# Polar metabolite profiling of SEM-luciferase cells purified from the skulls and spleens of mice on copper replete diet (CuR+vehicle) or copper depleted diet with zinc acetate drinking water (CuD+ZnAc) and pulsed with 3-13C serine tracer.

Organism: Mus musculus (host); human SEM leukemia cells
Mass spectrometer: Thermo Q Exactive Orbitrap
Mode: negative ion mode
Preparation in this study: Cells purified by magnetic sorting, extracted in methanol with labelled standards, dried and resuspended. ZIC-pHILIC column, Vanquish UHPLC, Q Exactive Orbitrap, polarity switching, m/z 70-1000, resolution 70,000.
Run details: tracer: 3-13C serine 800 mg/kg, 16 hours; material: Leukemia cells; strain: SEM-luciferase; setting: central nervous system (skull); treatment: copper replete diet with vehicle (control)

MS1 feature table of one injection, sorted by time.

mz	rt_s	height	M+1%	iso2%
318.048	703	2.6e5	-	-
171.103	703	1.9e5	-	-
205.036	703	1.5e5	-	-
288.988	704	9.5e5	-	-
180.522	704	6.6e5	-	-
220.505	704	6.4e5	-	-
172.026	704	5.4e5	-	-
505.066	704	4.0e5	-	-
464.001	705	7.0e5	-	-
390.038	707	1.6e6	-	-
533.060	707	7.3e5	-	-
407.029	707	6.8e5	-	-
456.994	707	4.1e5	-	-
143.108	707	2.9e5	-	-
150.002	707	2.2e5	-	-
137.036	708	3.0e5	-	-
130.023	709	9.8e5	-	-
406.994	709	9.6e5	-	-
405.030	709	5.6e5	-	-
375.039	711	1.6e6	-	-
217.017	711	1.2e6	-	-
107.000	711	7.7e5	-	-
207.015	711	6.0e5	-	-
374.043	711	4.6e5	-	-
290.969	712	3.2e6	-	-
339.994	712	1.4e6	-	-
153.988	712	1.3e6	-	-
123.009	712	1.2e6	-	-
213.002	712	1.2e6	-	-
197.966	712	7.7e5	-	-
310.970	712	4.0e5	-	-
294.994	713	2.8e6	-	-
191.012	713	1.9e6	-	-
168.991	713	1.6e6	-	-
359.027	713	1.4e6	-	-
259.023	713	8.6e5	-	-
476.897	713	4.8e5	-	-
98.490	714	4.4e6	-	-
164.018	714	1.3e6	-	-
109.995	714	6.1e5	-	-
107.026	714	4.8e5	-	-
460.902	715	1.9e6	-	-
78.959	715	1.8e6	-	-
107.000	715	1.6e6	-	-
200.995	715	1.0e6	-	-
251.470	715	5.3e5	-	-
105.022	715	4.9e5	-	-
107.992	716	4.5e6	-	-
181.014	716	2.3e6	-	-
474.899	716	1.2e6	-	-
122.025	716	8.7e5	-	-
293.998	716	8.7e5	-	-
211.002	716	8.5e5	-	-
161.036	716	7.8e5	-	-
154.981	716	7.7e5	-	-
360.972	716	6.3e5	-	-
411.997	716	6.2e5	-	-
91.717	716	5.4e5	-	-
490.894	716	5.4e5	-	-
154.997	718	4.4e6	-	-
125.007	718	3.6e6	-	-
107.996	718	2.1e6	-	-
503.961	718	1.4e6	-	-
301.532	718	1.2e6	-	-
247.010	718	1.0e6	-	-
95.014	718	8.0e5	-	-
92.998	718	7.5e5	-	-
154.985	718	6.7e5	-	-
114.020	718	4.7e5	-	-
108.004	719	4.4e6	-	-
98.991	719	1.1e6	-	-
96.004	719	8.0e5	-	-
344.978	719	7.4e5	-	-
169.992	720	4.5e6	-	-
126.986	720	1.8e6	-	-
226.019	720	1.2e6	-	-
418.964	720	1.1e6	-	-
421.064	720	9.5e5	-	-
321.048	720	7.2e5	-	-
123.987	720	6.3e5	-	-
154.003	721	4.3e6	-	-
604.072	721	4.2e6	26	-
219.969	721	2.9e6	-	-
198.061	721	2.8e6	-	-
156.996	721	2.3e6	-	-
154.047	721	1.6e6	-	-
153.945	721	1.4e6	-	-
82.996	721	1.3e6	-	-
154.008	721	1.2e6	-	-
153.985	721	9.0e5	-	-
372.973	721	9.0e5	-	-
476.897	721	5.0e5	-	-
197.975	722	4.3e6	-	-
458.904	722	3.2e6	18	-
197.914	722	2.5e6	-	-
154.994	722	1.9e6	-	-
153.947	722	1.3e6	-	-
124.999	722	8.4e5	-	-
124.987	722	7.7e5	-	-
236.998	722	7.7e5	-	-
453.090	722	6.8e5	-	-
84.976	722	4.0e5	-	-
264.953	723	9.1e5	-	-
167.989	723	7.3e5	-	-
205.036	723	6.7e5	-	-
403.016	723	6.2e5	-	-
124.023	723	5.2e5	-	-
107.001	725	1.3e6	-	-
154.050	725	1.2e6	-	-
155.977	725	1.1e6	-	-
205.160	725	7.1e5	-	-
461.905	725	4.2e5	-	-
166.052	725	3.3e5	-	-
197.003	726	7.4e5	-	-
369.001	727	5.2e5	-	-
125.036	727	4.8e5	-	-
154.051	727	3.8e5	-	-
164.072	727	3.6e5	-	-
142.051	727	3.1e5	-	-
137.998	728	8.0e5	-	-
124.004	728	4.9e5	-	-
259.985	728	4.8e5	-	-
174.013	729	1.6e6	-	-
182.059	729	4.5e5	-	-
187.025	729	3.3e5	-	-
335.063	729	2.4e5	-	-
153.992	730	1.7e6	-	-
410.048	730	4.1e5	-	-
357.028	730	2.9e5	-	-
163.025	731	6.2e5	-	-
132.031	731	4.3e5	-	-
85.030	733	2.4e6	-	-
381.050	733	1.2e6	-	-
337.043	733	7.7e5	-	-
349.043	733	7.6e5	-	-
83.014	733	7.0e5	-	-
161.046	733	4.1e5	-	-
258.986	733	2.9e5	-	-
124.008	733	2.5e5	-	-
380.053	734	3.5e5	-	-
178.993	734	3.3e5	-	-
307.990	734	3.0e5	-	-
116.960	734	2.9e5	-	-
249.062	734	2.7e5	-	-
287.042	734	2.3e5	-	-
560.037	734	2.0e5	-	-
80.965	735	2.4e6	-	-
73.030	735	3.1e5	-	-
116.072	735	2.5e5	-	-
351.059	735	1.9e5	-	-
197.980	736	2.5e6	-	-
304.080	736	2.2e6	18	-
461.059	736	6.1e5	-	-
259.047	736	6.0e5	-	-
267.073	736	4.1e5	-	-
257.031	736	4.0e5	-	-
208.536	736	2.9e5	-	-
207.031	736	1.9e5	-	-
319.032	737	8.7e5	-	-
383.048	737	5.4e5	-	-
464.074	737	4.7e5	-	-
286.069	737	4.2e5	-	-
231.052	737	2.7e5	-	-
130.999	737	2.6e5	-	-
154.063	737	1.9e5	-	-
516.967	737	1.5e5	-	-
339.058	738	1.7e6	14	-
117.020	738	1.6e6	-	-
191.030	738	5.3e5	-	-
191.028	738	3.2e5	-	-
130.088	738	2.6e5	-	-
136.054	738	2.6e5	-	-
595.977	738	2.5e5	-	-
265.149	738	2.3e5	-	-
315.037	738	2.1e5	-	-
174.017	738	2.1e5	-	-
251.042	738	1.8e5	-	-
286.920	740	1.5e6	10	42
153.992	740	5.8e5	-	-
219.052	740	2.1e5	-	-
108.046	740	1.6e5	-	-
108.022	740	1.5e5	-	-
182.029	740	1.5e5	-	-
173.029	741	1.8e5	-	-
224.057	741	1.6e5	-	-
318.048	741	1.4e5	-	-
168.067	742	1.5e5	-	-
190.949	742	1.5e5	-	-
87.045	742	1.4e5	-	-
190.036	743	2.4e5	-	-
302.915	743	1.6e5	-	-
191.032	743	1.6e5	-	-
337.332	743	1.5e5	-	-
191.013	744	4.1e5	-	-
422.089	745	1.9e6	17	-
210.541	745	2.6e5	-	-
392.049	747	2.9e5	-	-
175.033	747	1.5e5	-	-
249.026	747	1.4e5	-	-
112.988	748	7.4e5	-	-
